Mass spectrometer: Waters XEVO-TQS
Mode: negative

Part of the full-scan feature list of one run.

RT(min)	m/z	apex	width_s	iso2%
1.29	481.796	1.9e7	13	-
1.29	480.515	1.4e7	18	-
1.29	150.957	1.1e7	62	-
1.38	241.994	1.1e8	13	-
1.38	242.058	1.1e8	13	-
1.38	242.186	1.1e8	16	-
1.38	241.930	1.0e8	18	-
1.38	241.866	1.0e8	16	-
1.38	242.122	1.0e8	21	-
1.38	242.250	9.9e7	18	-
1.38	242.314	9.8e7	16	-
1.38	241.802	9.6e7	16	-
1.38	241.738	7.9e7	16	-
1.38	242.378	7.5e7	18	-
1.38	242.442	7.2e7	16	-
1.38	241.674	6.6e7	18	-
1.38	241.610	5.4e7	11	-
1.38	242.506	4.1e7	18	-
1.38	141.033	1.8e7	62	-
1.38	140.713	1.4e7	64	-
1.38	141.225	1.3e7	67	-
1.42	141.161	1.6e7	64	-
1.47	228.102	1.0e7	21	-
1.51	140.777	1.4e7	64	-
1.64	478.211	9.6e7	11	-
1.64	478.275	9.4e7	11	-
1.64	477.955	9.1e7	11	-
1.64	478.147	9.1e7	11	-
1.64	478.083	9.1e7	11	-
1.64	478.019	9.0e7	11	-
1.64	478.339	8.7e7	11	-
1.64	477.891	8.1e7	11	-
1.64	477.827	7.4e7	11	-
1.64	478.403	7.2e7	11	-
1.64	478.467	6.9e7	11	-
1.64	477.763	6.7e7	11	-
1.64	477.699	6.3e7	13	-
1.64	478.531	5.6e7	11	-
1.64	477.635	5.0e7	11	-
1.64	478.595	4.2e7	13	-
1.64	478.659	3.3e7	8	-
1.64	477.571	3.3e7	8	-
1.64	478.787	2.6e7	11	-
1.64	479.171	2.4e7	13	-
1.64	478.915	2.4e7	8	-
1.64	478.979	2.3e7	13	-
1.64	478.851	2.3e7	13	-
1.64	479.299	2.3e7	8	-
1.64	479.235	2.3e7	16	-
1.64	479.043	2.2e7	13	-
1.64	478.723	2.2e7	13	-
1.64	479.363	2.1e7	8	-
1.64	479.107	1.9e7	13	-
1.64	479.427	1.8e7	8	-
1.64	479.491	1.7e7	11	-
1.64	58.506	1.4e7	271	-
1.64	479.619	1.4e7	18	-
1.64	150.765	1.1e7	56	-
1.69	451.774	1.3e8	18	-
1.69	451.838	1.3e8	26	-
1.69	451.902	1.3e8	26	-
1.69	451.966	1.3e8	26	-
1.69	452.350	1.3e8	18	-
1.69	452.414	1.3e8	18	-
1.69	452.606	1.3e8	11	-
1.69	452.478	1.3e8	16	-
1.69	452.542	1.3e8	16	-
1.69	452.030	1.3e8	26	-
1.69	452.286	1.3e8	26	-
1.69	452.094	1.3e8	26	-
1.69	452.158	1.3e8	26	-
1.69	452.222	1.3e8	26	-
1.69	451.646	1.3e8	16	-
1.69	451.710	1.3e8	18	-
1.69	451.582	1.3e8	11	-
1.69	452.670	1.3e8	11	-
1.69	452.798	1.1e8	11	-
1.69	452.734	1.1e8	11	-
1.69	453.182	1.1e8	11	-
1.69	453.246	1.0e8	11	-
1.69	452.926	1.0e8	11	-
1.69	453.054	1.0e8	8	-
1.69	453.118	1.0e8	11	-
1.69	452.990	1.0e8	11	-
1.69	451.518	9.9e7	11	-
1.69	452.862	9.5e7	11	-
1.69	453.374	9.3e7	11	-
1.69	453.310	8.8e7	11	-
1.69	453.438	8.3e7	11	-
1.69	453.502	7.1e7	8	-
1.69	453.566	5.6e7	11	-
1.69	453.630	4.2e7	13	-
1.69	534.029	2.6e7	8	-
1.69	453.694	2.6e7	8	-
1.69	453.758	2.2e7	11	-
1.69	534.157	2.2e7	8	-
1.69	454.206	2.1e7	11	-
1.69	534.285	2.1e7	13	-
1.69	533.709	2.0e7	13	-
1.69	534.221	2.0e7	16	-
1.69	534.093	2.0e7	13	-
1.69	453.950	2.0e7	11	-
1.69	454.142	1.9e7	11	-
1.69	534.413	1.9e7	8	-
1.69	453.822	1.8e7	11	-
1.69	454.014	1.8e7	11	-
1.69	453.886	1.8e7	18	-
1.69	454.334	1.8e7	11	-
1.69	533.901	1.7e7	16	-
1.69	533.773	1.7e7	16	-
1.69	533.837	1.7e7	13	-
1.69	454.078	1.7e7	11	-
1.69	534.349	1.7e7	13	-
1.69	454.270	1.7e7	11	-
1.69	533.645	1.6e7	11	-
1.69	454.398	1.3e7	11	-
1.69	534.477	1.3e7	13	-
1.69	534.541	1.2e7	13	-
1.69	533.581	1.2e7	11	-
1.69	454.462	1.1e7	16	-
1.73	450.173	1.3e8	18	-
1.73	449.853	1.3e8	11	-
1.73	449.917	1.3e8	18	-
1.73	450.045	1.3e8	18	-
1.73	450.109	1.3e8	18	-
1.73	450.366	1.3e8	16	-
1.73	450.430	1.3e8	11	-
1.73	449.981	1.3e8	18	-
1.73	449.789	1.3e8	11	-
1.73	450.237	1.3e8	16	-
1.73	449.725	1.3e8	11	-
1.73	450.302	1.3e8	18	-
1.73	450.494	1.3e8	11	-
1.73	449.661	1.3e8	11	-
1.73	449.597	1.1e8	11	-
1.73	450.558	1.1e8	11	-
1.73	450.622	7.9e7	11	-
1.73	449.533	7.7e7	8	-
1.73	450.686	6.6e7	11	-
1.73	450.942	6.2e7	11	-
1.73	450.814	5.9e7	11	-
1.73	450.878	5.6e7	13	-
1.73	451.006	5.6e7	11	-
1.73	451.134	5.5e7	13	-
1.73	450.750	5.5e7	11	-
1.73	451.198	5.2e7	11	-
1.73	451.262	5.0e7	11	-
1.73	451.070	5.0e7	11	-
1.73	451.326	4.8e7	11	-
1.73	451.454	4.8e7	8	-
1.73	451.390	4.0e7	13	-
1.73	449.469	2.8e7	8	-
1.78	197.756	2.4e7	16	-
1.78	197.500	2.1e7	13	-
1.78	195.644	2.1e7	11	-
1.78	197.949	2.1e7	16	-
1.78	197.692	2.0e7	16	-
1.78	197.628	2.0e7	16	-
1.78	197.821	2.0e7	18	-
1.78	195.836	1.9e7	13	-
1.78	195.772	1.8e7	13	-
1.78	197.885	1.8e7	18	-
1.78	195.580	1.8e7	11	-
1.78	195.708	1.8e7	11	-
1.78	195.516	1.7e7	11	-
1.78	195.900	1.6e7	18	-
1.78	197.436	1.6e7	13	-
1.78	198.077	1.5e7	8	-
1.78	198.013	1.5e7	24	-
1.78	195.964	1.5e7	11	-
1.78	196.028	1.3e7	13	-
1.78	195.452	1.3e7	18	-
1.78	197.308	1.3e7	13	-
1.78	423.800	1.2e7	21	-
1.78	195.324	1.1e7	11	-
1.78	197.372	1.1e7	16	-
1.78	198.141	1.1e7	13	-
1.78	195.388	1.1e7	11	-
1.82	134.823	1.8e7	11	-
1.82	134.887	1.7e7	13	-
1.82	134.759	1.7e7	16	-
1.82	135.015	1.6e7	11	-
1.82	135.079	1.5e7	11	-
1.82	134.631	1.5e7	16	-
1.82	134.567	1.5e7	11	-
1.82	134.951	1.4e7	24	-
1.82	134.695	1.2e7	13	-
1.82	134.503	1.2e7	11	-
1.82	162.737	1.2e7	16	-
1.82	134.439	1.1e7	16	-
1.82	162.865	1.1e7	13	-
1.82	162.801	1.0e7	21	-
1.82	134.375	1.0e7	8	-
1.82	135.143	1.0e7	11	-
1.86	160.944	1.1e7	16	-
1.86	160.816	1.0e7	16	-
1.86	209.920	1.0e7	16	-
2.43	182.968	1.7e7	8	-
2.43	134.887	1.6e7	11	-
2.43	134.695	1.4e7	11	-
